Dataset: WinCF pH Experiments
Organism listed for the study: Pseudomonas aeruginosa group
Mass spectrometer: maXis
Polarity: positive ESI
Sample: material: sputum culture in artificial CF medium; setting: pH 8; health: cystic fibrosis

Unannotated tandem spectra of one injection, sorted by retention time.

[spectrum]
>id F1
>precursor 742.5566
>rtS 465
99.086   75 / 109.095   70 / 125.001   71 / 145.044   70 / 162.080   75 / 163.155   70
184.073   1000 / 184.101   89 / 194.998   76 / 204.079   75 / 325.276   70 / 344.268   72
375.283   75 / 378.298   85 / 417.219   72 / 477.121   110 / 516.275   71 / 537.103   75
538.551   75 / 599.498   86 / 600.490   107 / 601.513   86 / 602.550   90 / 603.541   106
685.510   81 / 697.458   105 / 740.509   106 / 742.561   74

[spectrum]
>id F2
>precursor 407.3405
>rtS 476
87.121   115 / 102.048   84 / 111.118   80 / 120.084   69 / 125.020   96 / 135.113   93
165.113   82 / 166.057   101 / 182.036   101 / 183.043   88 / 184.072   618 / 185.075   118
208.910   71 / 231.204   110 / 247.100   95 / 250.162   118 / 264.266   238 / 265.267   91
265.293   84 / 292.305   73 / 299.207   99 / 333.176   88 / 347.235   112 / 360.162   71
360.349   87 / 373.244   101 / 405.378   74 / 407.340   1000

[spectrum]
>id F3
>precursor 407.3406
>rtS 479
105.074   117 / 125.003   79 / 135.121   140 / 140.076   101 / 149.115   69 / 153.125   120
181.082   81 / 184.072   465 / 190.966   91 / 195.099   104 / 202.081   78 / 238.230   119
264.264   327 / 265.269   153 / 281.282   73 / 287.190   92 / 293.210   89 / 304.165   76
306.061   83 / 322.352   83 / 335.197   87 / 339.216   69 / 345.316   74 / 366.368   84
405.295   73 / 405.377   96 / 405.412   96 / 407.342   1000

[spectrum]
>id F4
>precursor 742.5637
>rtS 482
124.997   112 / 131.100   64 / 144.061   66 / 144.078   68 / 146.975   100 / 164.008   123
184.072   1000 / 265.281   66 / 266.292   66 / 306.264   66 / 308.297   65 / 339.314   63
357.147   66 / 394.211   70 / 403.233   63 / 406.240   70 / 417.170   63 / 543.095   63
588.461   63 / 592.407   72 / 599.501   176 / 600.499   116 / 601.525   112 / 603.537   192
604.529   82 / 604.541   114 / 682.506   119 / 697.475   75

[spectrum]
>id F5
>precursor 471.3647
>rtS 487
95.087   74 / 101.063   60 / 133.085   70 / 140.062   77 / 159.994   77 / 163.142   73
231.210   78 / 244.265   80 / 244.868   64 / 275.197   80 / 313.178   52 / 327.321   76
333.318   70 / 340.238   60 / 340.366   85 / 342.316   71 / 342.680   55 / 345.305   57
354.320   73 / 362.789   57 / 367.251   101 / 369.227   53 / 380.352   74 / 387.292   63
400.351   76 / 469.277   71 / 469.544   64 / 471.364   1000

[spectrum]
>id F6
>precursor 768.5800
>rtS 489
109.096   68 / 124.998   77 / 131.088   100 / 144.063   102 / 146.986   70 / 164.002   90
184.073   1000 / 186.077   85 / 195.002   93 / 204.089   135 / 205.087   73 / 238.117   77
295.260   69 / 327.318   74 / 331.279   76 / 350.147   85 / 408.323   69 / 461.256   76
486.371   69 / 520.500   70 / 627.540   72 / 628.544   86 / 629.534   69 / 709.516   375
709.563   70 / 721.466   69 / 724.488   70 / 768.587   232

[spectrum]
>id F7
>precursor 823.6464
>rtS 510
125.000   86 / 126.024   74 / 127.003   70 / 184.072   1000 / 185.075   152 / 230.214   75
237.087   75 / 264.270   125 / 348.296   106 / 391.292   99 / 422.399   78 / 476.339   99
494.557   84 / 536.569   70 / 553.216   72 / 562.710   77 / 565.481   65 / 581.283   74
592.547   100 / 602.522   80 / 605.850   68 / 628.598   117 / 629.609   88 / 632.653   68
646.609   97 / 647.612   94 / 728.592   81 / 814.679   71

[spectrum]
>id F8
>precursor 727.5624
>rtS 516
45.919   116 / 148.088   89 / 149.089   106 / 155.181   112 / 164.003   89 / 177.109   121
184.073   1000 / 260.168   128 / 306.287   94 / 319.219   89 / 331.159   101 / 337.273   289
337.302   114 / 338.276   174 / 339.088   128 / 339.284   99 / 361.269   97 / 365.308   97
392.285   107 / 402.196   89 / 482.529   99 / 544.506   96 / 562.494   107 / 572.400   97
585.528   128 / 588.558   96 / 666.489   156 / 668.509   97

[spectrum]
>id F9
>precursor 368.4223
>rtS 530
107.087   65 / 109.102   154 / 110.065   156 / 113.091   133 / 135.115   185 / 180.046   85
184.071   110 / 191.112   106 / 227.742   121 / 264.270   104 / 272.143   88 / 277.292   102
283.888   67 / 284.260   142 / 308.346   112 / 317.853   119 / 324.312   123 / 324.357   75
328.203   94 / 330.114   96 / 351.173   112 / 368.423   1000

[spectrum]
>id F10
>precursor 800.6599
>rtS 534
94.944   31 / 124.998   38 / 126.997   32 / 135.113   30 / 184.072   1000 / 185.076   85
186.076   38 / 211.207   42 / 252.270   49 / 264.269   142 / 265.281   32 / 266.172   29
356.350   47 / 357.354   43 / 475.343   30 / 494.568   37 / 590.584   57 / 591.591   33
602.592   113 / 603.588   38 / 604.593   51 / 614.492   30 / 620.599   94 / 621.602   37
623.508   30 / 661.617   33 / 666.164   29 / 782.645   32

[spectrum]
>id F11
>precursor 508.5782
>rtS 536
108.050   109 / 112.082   191 / 157.081   105 / 158.151   76 / 184.069   121 / 237.114   131
254.241   89 / 254.279   99 / 259.018   115 / 273.279   89 / 280.296   85 / 284.146   87
321.019   91 / 360.310   81 / 368.113   89 / 371.125   93 / 405.299   78 / 408.415   78
417.280   125 / 448.386   78 / 461.367   127 / 463.340   95 / 464.353   109 / 475.425   105
481.316   99 / 506.390   163 / 506.570   101 / 508.579   1000

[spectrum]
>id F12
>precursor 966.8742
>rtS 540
184.058   83 / 184.077   210 / 192.078   79 / 255.257   62 / 325.963   63 / 369.339   67
417.264   56 / 425.309   63 / 429.208   66 / 429.241   58 / 431.346   77 / 453.840   68
473.315   162 / 474.324   64 / 481.530   69 / 483.538   114 / 484.530   68 / 493.282   58
494.568   1000 / 495.306   423 / 495.570   560 / 496.300   122 / 496.591   66 / 513.312   60
640.610   56 / 750.551   60 / 780.564   83 / 912.724   62

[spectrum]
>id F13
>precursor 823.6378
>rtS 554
124.998   90 / 182.135   131 / 184.072   1000 / 185.073   118 / 193.057   103 / 213.132   103
264.262   109 / 277.179   103 / 277.255   138 / 286.183   94 / 301.153   129 / 340.362   94
341.364   118 / 433.381   96 / 463.443   100 / 465.307   90 / 494.570   92 / 495.553   102
503.514   113 / 536.556   153 / 628.573   103 / 629.587   92 / 633.578   94 / 641.700   105
646.625   102 / 740.579   103 / 819.745   118 / 823.648   310

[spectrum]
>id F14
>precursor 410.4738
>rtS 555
97.098   123 / 97.118   116 / 107.083   118 / 111.117   146 / 128.070   123 / 130.175   89
133.103   114 / 137.133   125 / 148.999   84 / 149.033   89 / 165.116   89 / 184.073   282
185.069   93 / 186.226   295 / 188.156   89 / 190.138   111 / 191.178   123 / 213.080   136
215.242   84 / 217.103   120 / 242.285   125 / 244.257   89 / 279.306   109 / 320.294   132
362.177   139 / 366.179   86 / 408.468   89 / 410.473   1000

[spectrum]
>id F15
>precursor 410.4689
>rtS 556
70.960   79 / 95.083   79 / 109.098   73 / 123.120   121 / 149.140   79 / 157.101   77
184.072   158 / 186.092   83 / 186.227   76 / 187.222   62 / 214.271   97 / 233.228   68
242.281   147 / 244.269   79 / 244.297   57 / 245.223   87 / 254.146   66 / 254.257   60
264.267   176 / 270.310   70 / 308.312   93 / 329.317   93 / 367.168   87 / 378.343   76
392.332   60 / 394.397   99 / 408.344   107 / 410.472   1000

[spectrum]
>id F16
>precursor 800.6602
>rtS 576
109.102   38 / 184.073   1000 / 185.073   112 / 186.074   47 / 222.093   39 / 247.235   42
247.260   35 / 252.264   56 / 264.269   271 / 265.267   125 / 319.222   36 / 319.261   36
321.230   43 / 321.264   43 / 356.347   100 / 410.470   43 / 572.775   44 / 590.570   58
591.586   76 / 602.587   219 / 603.598   64 / 604.587   74 / 620.595   91 / 621.603   81
661.617   61 / 662.623   51 / 745.486   36 / 783.676   37

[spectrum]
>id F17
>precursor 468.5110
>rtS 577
107.084   124 / 109.103   110 / 123.114   106 / 130.154   112 / 144.135   106 / 148.083   116
156.177   104 / 166.167   102 / 168.104   120 / 172.099   118 / 226.256   136 / 240.261   112
241.276   122 / 254.285   206 / 260.263   112 / 263.044   120 / 268.299   124 / 269.300   100
282.315   110 / 287.165   102 / 305.289   147 / 346.210   120 / 392.377   110 / 444.361   110
450.496   208 / 451.538   110 / 466.534   261 / 468.509   1000

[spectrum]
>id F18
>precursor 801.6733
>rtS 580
101.063   45 / 133.090   40 / 151.105   42 / 164.009   37 / 184.072   1000 / 186.092   42
198.231   37 / 211.215   40 / 264.266   266 / 272.153   40 / 302.023   37 / 321.243   53
322.255   38 / 356.350   102 / 357.360   46 / 366.201   39 / 494.545   60 / 590.594   124
602.591   111 / 603.588   114 / 604.602   71 / 620.597   69 / 621.605   69 / 661.609   87
662.616   55 / 688.877   39 / 782.649   40 / 782.805   44

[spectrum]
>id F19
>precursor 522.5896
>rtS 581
109.075   97 / 121.088   94 / 124.082   83 / 135.115   94 / 151.146   84 / 207.167   99
254.280   138 / 268.297   96 / 270.287   110 / 280.283   109 / 283.313   104 / 284.287   92
286.301   122 / 302.230   120 / 305.234   104 / 362.377   92 / 372.251   92 / 388.235   84
420.135   94 / 464.508   115 / 477.351   97 / 480.514   885 / 481.259   94 / 481.514   177
482.526   138 / 507.557   110 / 520.576   600 / 522.597   1000

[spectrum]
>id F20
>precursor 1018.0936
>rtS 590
144.113   60 / 158.962   70 / 180.139   54 / 185.074   54 / 206.136   59 / 228.017   65
291.918   53 / 335.215   64 / 393.241   63 / 440.540   59 / 478.781   57 / 480.330   54
480.510   362 / 480.582   119 / 480.893   82 / 481.524   207 / 481.695   59 / 482.528   1000
483.387   103 / 483.529   436 / 533.378   64 / 536.576   352 / 537.513   64 / 537.575   258
538.591   184 / 539.591   204 / 539.648   83 / 625.598   62

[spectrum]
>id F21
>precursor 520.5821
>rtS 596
124.078   79 / 149.133   90 / 177.130   79 / 185.091   121 / 235.252   85 / 242.221   121
242.252   82 / 254.293   100 / 259.173   87 / 268.301   179 / 270.307   106 / 272.311   87
282.321   118 / 372.291   105 / 377.283   84 / 412.896   126 / 454.033   87 / 455.457   84
459.339   81 / 464.514   124 / 465.512   130 / 467.722   91 / 478.536   96 / 482.546   108
517.299   84 / 518.537   170 / 518.568   82 / 520.582   1000

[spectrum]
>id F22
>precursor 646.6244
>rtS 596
110.075   106 / 123.079   97 / 128.084   82 / 169.177   80 / 211.133   93 / 223.055   76
252.266   155 / 253.138   80 / 264.268   1000 / 265.172   86 / 265.273   182 / 266.285   86
278.254   86 / 278.297   93 / 282.285   372 / 283.253   80 / 283.284   80 / 289.270   76
293.205   100 / 305.284   79 / 319.189   82 / 349.345   79 / 375.354   80 / 379.246   108
405.317   99 / 419.298   86 / 536.571   100 / 643.548   86

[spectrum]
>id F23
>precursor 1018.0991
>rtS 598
132.105   43 / 162.050   54 / 166.093   51 / 230.127   37 / 314.197   48 / 371.214   39
475.418   55 / 477.335   48 / 480.315   46 / 480.512   55 / 481.517   57 / 482.528   1000
483.269   60 / 483.533   341 / 484.462   43 / 484.540   138 / 485.548   57 / 485.841   37
496.551   44 / 536.571   79 / 537.483   51 / 537.572   117 / 538.599   54 / 540.672   44
714.898   37 / 725.518   41 / 725.565   48 / 880.786   37

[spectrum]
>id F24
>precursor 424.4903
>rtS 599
109.104   74 / 115.108   86 / 121.104   119 / 123.118   112 / 124.024   82 / 132.991   121
135.115   104 / 149.035   98 / 149.128   96 / 153.130   151 / 184.075   117 / 214.254   72
252.104   86 / 256.287   86 / 273.072   94 / 283.239   92 / 284.294   121 / 287.157   86
293.191   84 / 311.153   96 / 312.332   76 / 369.198   78 / 373.384   90 / 382.405   106
383.243   112 / 404.401   76 / 422.470   123 / 424.488   1000

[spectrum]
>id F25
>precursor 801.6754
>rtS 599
113.142   99 / 124.087   116 / 146.980   106 / 148.912   104 / 163.079   92 / 184.072   1000
185.074   149 / 203.139   98 / 207.022   108 / 207.045   89 / 212.098   87 / 214.004   96
252.268   89 / 264.267   170 / 265.180   89 / 268.298   111 / 285.103   127 / 326.269   115
397.344   101 / 433.288   92 / 433.317   89 / 489.384   98 / 620.583   168 / 661.619   197
662.593   91 / 785.692   99 / 798.857   101 / 799.498   171

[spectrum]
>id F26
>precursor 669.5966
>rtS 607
81.963   257 / 131.158   252 / 136.091   234 / 173.122   276 / 177.166   276 / 181.165   290
190.085   294 / 202.108   308 / 250.253   238 / 251.244   243 / 257.187   294 / 277.201   262
282.273   276 / 285.218   294 / 293.204   229 / 311.298   285 / 373.409   252 / 438.505   252
509.404   252 / 536.572   360 / 537.583   285 / 546.939   238 / 563.298   327 / 654.434   257
666.597   556 / 667.594   710 / 667.680   285 / 669.604   1000

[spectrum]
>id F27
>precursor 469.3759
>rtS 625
107.043   308 / 130.157   302 / 177.164   385 / 183.158   357 / 200.203   302 / 240.268   395
243.204   308 / 244.262   698 / 245.270   346 / 254.287   1000 / 258.116   297 / 258.269   374
266.269   313 / 268.299   731 / 269.297   418 / 272.280   407 / 287.173   566 / 288.170   450
296.322   302 / 331.285   302 / 332.251   335 / 400.332   330 / 409.391   302 / 450.504   539
462.353   401 / 466.535   885 / 467.540   791 / 469.371   654

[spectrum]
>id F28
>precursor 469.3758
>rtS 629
97.106   304 / 109.100   343 / 121.069   420 / 161.127   343 / 168.094   310 / 214.245   304
226.252   663 / 232.118   326 / 240.265   972 / 243.287   602 / 247.263   392 / 254.244   343
254.282   713 / 257.267   315 / 258.273   464 / 258.301   392 / 268.301   304 / 272.288   321
287.175   663 / 356.223   332 / 415.466   310 / 423.234   332 / 450.506   525 / 451.506   409
454.221   332 / 466.529   343 / 467.535   1000 / 469.378   531

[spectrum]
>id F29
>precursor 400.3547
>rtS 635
118.091   109 / 123.076   62 / 125.029   73 / 144.071   85 / 159.120   85 / 164.152   65
166.165   65 / 181.948   102 / 208.161   62 / 226.253   62 / 253.045   59 / 261.111   109
263.174   70 / 285.256   78 / 286.315   72 / 307.234   79 / 323.292   60 / 335.193   57
336.333   111 / 343.229   96 / 346.859   75 / 352.359   76 / 354.875   101 / 361.390   63
385.362   66 / 394.073   65 / 398.280   57 / 400.355   1000

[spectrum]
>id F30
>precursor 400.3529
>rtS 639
95.093   92 / 121.099   164 / 123.077   92 / 149.088   59 / 172.128   50 / 179.140   73
194.105   81 / 198.124   117 / 222.270   42 / 263.232   83 / 268.303   117 / 279.089   51
292.146   53 / 300.140   69 / 301.160   73 / 309.153   84 / 310.336   66 / 331.839   45
341.181   51 / 353.251   75 / 355.220   55 / 364.962   42 / 396.021   45 / 397.991   48
398.420   108 / 400.352   1000

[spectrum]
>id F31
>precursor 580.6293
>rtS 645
109.102   142 / 110.069   131 / 118.091   105 / 124.088   105 / 142.154   92 / 165.167   97
210.113   95 / 215.148   93 / 242.253   108 / 254.284   682 / 255.283   219 / 256.264   133
276.174   105 / 282.315   1000 / 282.352   114 / 283.318   151 / 284.293   103 / 296.331   151
308.329   103 / 310.330   97 / 454.500   101 / 492.544   221 / 502.506   118 / 510.549   211
520.581   179 / 537.297   107 / 577.556   170 / 580.630   230

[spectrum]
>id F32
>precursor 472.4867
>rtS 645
97.100   89 / 107.082   108 / 113.059   80 / 121.099   83 / 127.111   113 / 137.135   80
139.111   99 / 142.126   101 / 173.091   101 / 244.265   82 / 255.291   94 / 264.232   99
269.101   76 / 270.064   80 / 287.132   73 / 288.170   87 / 295.324   151 / 308.147   112
322.912   76 / 340.358   99 / 381.236   85 / 382.227   87 / 420.306   94 / 451.514   117
456.469   101 / 469.512   163 / 470.492   149 / 472.485   1000

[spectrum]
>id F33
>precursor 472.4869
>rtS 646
132.105   100 / 133.078   72 / 173.121   103 / 174.061   111 / 179.106   80 / 188.068   83
193.082   75 / 213.007   72 / 222.223   85 / 230.238   77 / 273.134   80 / 293.207   103
306.242   75 / 312.152   96 / 321.129   90 / 327.263   75 / 375.326   83 / 378.297   93
409.339   75 / 413.031   74 / 451.506   90 / 452.503   95 / 469.521   88 / 470.294   72
470.445   90 / 470.508   124 / 470.561   98 / 472.487   1000

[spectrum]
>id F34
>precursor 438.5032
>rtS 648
124.082   141 / 147.120   108 / 149.019   134 / 153.131   85 / 163.097   131 / 165.053   129
191.140   148 / 198.173   153 / 212.240   120 / 242.276   117 / 256.266   103 / 263.198   103
264.227   124 / 268.292   103 / 301.179   87 / 314.215   92 / 325.355   99 / 339.367   92
362.136   103 / 379.413   124 / 381.310   99 / 391.243   148 / 394.414   96 / 397.440   148
422.463   89 / 422.508   127 / 436.476   87 / 438.507   1000

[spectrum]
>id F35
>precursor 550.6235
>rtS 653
97.060   87 / 153.083   85 / 224.239   92 / 226.258   96 / 228.227   95 / 240.274   104
241.285   86 / 254.278   171 / 270.281   155 / 282.316   424 / 284.294   95 / 310.804   114
311.291   101 / 311.296   115 / 321.231   104 / 403.355   83 / 429.429   104 / 454.415   87
489.489   102 / 492.545   109 / 493.546   86 / 503.522   86 / 523.944   83 / 532.548   131
534.539   92 / 534.545   111 / 544.280   82 / 550.625   1000

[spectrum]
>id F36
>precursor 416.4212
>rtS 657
132.979   103 / 137.098   93 / 142.064   164 / 149.137   98 / 150.024   133 / 150.066   107
153.127   126 / 172.126   124 / 184.987   131 / 199.110   110 / 213.117   112 / 275.197   107
284.169   103 / 311.226   100 / 317.127   117 / 328.177   117 / 348.088   126 / 358.147   105
367.175   100 / 368.872   115 / 371.189   96 / 374.117   117 / 375.210   115 / 396.412   93
400.245   98 / 414.191   117 / 414.300   93 / 416.427   1000

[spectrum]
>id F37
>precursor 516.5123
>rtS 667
100.021   103 / 105.071   105 / 133.104   137 / 150.117   132 / 203.117   154 / 206.162   103
233.192   130 / 258.162   183 / 264.282   166 / 265.026   120 / 268.304   135 / 282.270   169
291.203   108 / 297.132   110 / 319.288   115 / 322.235   115 / 322.278   117 / 377.255   142
378.186   108 / 384.314   117 / 410.274   103 / 418.008   159 / 459.270   117 / 464.327   110
472.419   103 / 514.539   1000 / 514.657   152 / 516.511   477

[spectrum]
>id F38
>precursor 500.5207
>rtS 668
94.075   102 / 123.043   129 / 136.081   112 / 149.130   121 / 165.098   108 / 186.139   115
195.143   143 / 225.125   104 / 244.279   155 / 252.161   117 / 255.118   119 / 269.303   207
270.271   106 / 270.294   102 / 272.304   92 / 289.293   100 / 301.144   143 / 369.340   94
401.329   102 / 406.835   119 / 455.321   123 / 463.287   141 / 473.141   131 / 497.495   108
497.541   123 / 498.487   112 / 498.541   205 / 500.522   1000

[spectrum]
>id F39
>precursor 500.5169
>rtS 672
120.984   109 / 124.090   103 / 132.105   117 / 149.864   113 / 158.967   115 / 175.148   107
187.080   103 / 202.166   109 / 204.123   132 / 244.269   138 / 245.273   140 / 249.233   107
258.288   158 / 265.274   105 / 270.280   175 / 272.292   130 / 276.267   105 / 289.140   169
306.197   113 / 328.315   105 / 334.237   115 / 434.280   109 / 462.499   163 / 497.548   296
498.405   128 / 498.486   144 / 498.553   286 / 500.518   1000

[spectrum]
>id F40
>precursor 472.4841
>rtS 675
109.103   121 / 111.116   117 / 122.096   131 / 125.057   129 / 131.081   97 / 137.130   83
168.071   81 / 203.067   117 / 206.092   104 / 217.055   89 / 226.244   85 / 231.170   104
245.254   108 / 255.154   95 / 256.155   85 / 270.282   119 / 273.278   87 / 284.252   91
286.315   142 / 337.146   89 / 403.100   85 / 405.206   83 / 452.506   102 / 469.539   212
470.389   83 / 470.520   189 / 470.935   95 / 472.486   1000

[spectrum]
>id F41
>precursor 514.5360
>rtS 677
109.104   153 / 138.051   120 / 151.154   145 / 165.108   202 / 193.085   148 / 198.211   126
229.148   134 / 237.041   142 / 254.286   148 / 255.282   178 / 258.286   117 / 265.271   148
307.008   183 / 343.185   178 / 343.343   158 / 363.324   197 / 412.389   123 / 422.428   150
431.126   142 / 465.535   148 / 467.407   128 / 477.530   156 / 508.976   123 / 511.340   123
511.566   309 / 512.520   148 / 512.568   279 / 514.539   1000

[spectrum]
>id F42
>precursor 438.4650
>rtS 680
135.121   85 / 156.172   75 / 172.175   73 / 200.202   73 / 214.221   169 / 214.253   70
215.216   71 / 228.230   122 / 233.112   71 / 239.138   68 / 242.242   261 / 243.252   156
252.264   77 / 256.263   89 / 258.278   85 / 265.772   80 / 270.299   71 / 284.292   82
285.289   92 / 296.325   92 / 326.349   101 / 374.243   101 / 376.222   111 / 378.028   80
418.465   78 / 436.377   71 / 436.485   146 / 438.463   1000

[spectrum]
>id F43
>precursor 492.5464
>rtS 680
111.076   225 / 112.109   257 / 135.117   233 / 140.078   249 / 152.076   249 / 168.068   225
198.054   281 / 213.015   265 / 214.221   202 / 219.092   217 / 242.250   304 / 254.278   249
255.313   217 / 256.269   225 / 270.282   233 / 270.307   328 / 272.286   225 / 284.292   198
293.206   241 / 346.857   202 / 351.358   229 / 372.242   273 / 460.750   202 / 472.528   225
478.533   249 / 490.523   300 / 490.548   482 / 492.550   1000

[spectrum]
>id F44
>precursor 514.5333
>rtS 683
112.114   138 / 151.146   96 / 158.962   99 / 182.997   122 / 204.177   103 / 210.041   96
241.258   103 / 254.248   111 / 255.317   107 / 256.290   126 / 259.280   105 / 266.279   105
279.199   113 / 283.307   115 / 320.154   111 / 364.344   96 / 401.280   111 / 458.106   103
466.457   113 / 471.438   99 / 473.196   96 / 488.517   120 / 495.350   103 / 511.577   174
511.710   157 / 512.333   113 / 512.560   117 / 514.534   1000

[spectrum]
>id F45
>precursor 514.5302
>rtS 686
119.083   167 / 124.086   107 / 132.100   174 / 158.967   118 / 169.106   146 / 173.125   116
226.253   104 / 228.116   134 / 247.141   137 / 254.247   118 / 254.281   132 / 255.291   248
257.273   100 / 268.299   125 / 279.268   104 / 282.268   97 / 286.287   137 / 298.310   176
307.170   141 / 328.677   118 / 338.377   111 / 379.208   116 / 415.348   104 / 493.549   102
511.561   132 / 512.519   164 / 512.606   120 / 514.534   1000

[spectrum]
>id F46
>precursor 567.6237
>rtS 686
137.128   105 / 144.078   110 / 163.144   95 / 177.102   103 / 196.023   122 / 226.256   230
254.284   230 / 255.281   96 / 261.178   113 / 264.260   145 / 264.273   145 / 268.309   410
271.323   103 / 281.234   101 / 282.313   1000 / 283.316   211 / 284.295   98 / 285.310   164
310.338   118 / 311.291   128 / 325.180   96 / 353.407   103 / 431.471   110 / 466.550   125
510.557   164 / 520.570   390 / 530.580   103 / 565.515   128

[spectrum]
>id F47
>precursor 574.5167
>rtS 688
122.103   103 / 124.088   101 / 125.091   110 / 173.091   104 / 175.153   101 / 197.109   110
241.177   91 / 253.152   97 / 279.112   101 / 297.099   91 / 304.248   126 / 308.258   97
309.142   87 / 393.406   93 / 403.304   104 / 404.318   104 / 436.315   99 / 517.461   290
517.562   87 / 534.438   87 / 558.563   85 / 571.414   87 / 571.637   87 / 571.694   85
572.518   122 / 572.562   139 / 572.615   133 / 574.514   1000

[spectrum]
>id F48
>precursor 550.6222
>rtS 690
111.114   85 / 121.104   160 / 133.842   102 / 170.006   85 / 226.277   97 / 248.966   81
252.267   311 / 253.271   77 / 254.281   164 / 255.280   76 / 256.265   95 / 264.268   1000
265.271   207 / 270.315   139 / 272.300   90 / 279.281   91 / 282.281   396 / 282.312   345
284.266   80 / 300.279   83 / 321.296   82 / 464.519   106 / 482.589   78 / 492.543   191
506.547   95 / 534.558   212 / 535.563   88 / 550.627   289

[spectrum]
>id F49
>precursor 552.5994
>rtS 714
124.088   141 / 129.002   164 / 139.134   176 / 226.246   151 / 241.189   139 / 244.237   147
254.279   623 / 255.287   162 / 256.266   224 / 270.311   212 / 282.315   1000 / 284.295   174
284.322   191 / 292.284   147 / 296.323   154 / 464.517   247 / 465.519   168 / 484.210   145
492.555   282 / 493.549   195 / 493.555   189 / 506.571   181 / 520.583   174 / 534.556   369
536.544   172 / 537.590   172 / 550.624   429 / 552.605   183

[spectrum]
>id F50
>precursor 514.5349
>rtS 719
109.104   99 / 111.115   113 / 113.064   124 / 137.054   99 / 163.001   138 / 170.861   129
174.062   127 / 190.116   152 / 242.248   134 / 255.210   117 / 258.284   177 / 269.308   113
286.309   141 / 287.312   136 / 299.188   157 / 365.275   147 / 377.220   150 / 452.514   104
456.484   147 / 457.253   120 / 465.506   134 / 465.536   127 / 490.863   141 / 497.176   113
511.559   154 / 512.515   143 / 512.575   127 / 514.531   1000

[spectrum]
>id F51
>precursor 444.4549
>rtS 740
107.017   85 / 119.085   72 / 123.114   139 / 125.073   91 / 137.086   129 / 147.054   64
148.984   89 / 156.143   133 / 161.097   99 / 165.108   74 / 198.993   83 / 216.922   87
229.184   64 / 234.886   66 / 245.183   141 / 249.739   93 / 253.140   155 / 307.186   85
344.302   109 / 345.328   74 / 346.086   78 / 347.174   76 / 373.196   68 / 383.321   107
391.238   105 / 401.252   107 / 402.352   93 / 444.453   1000
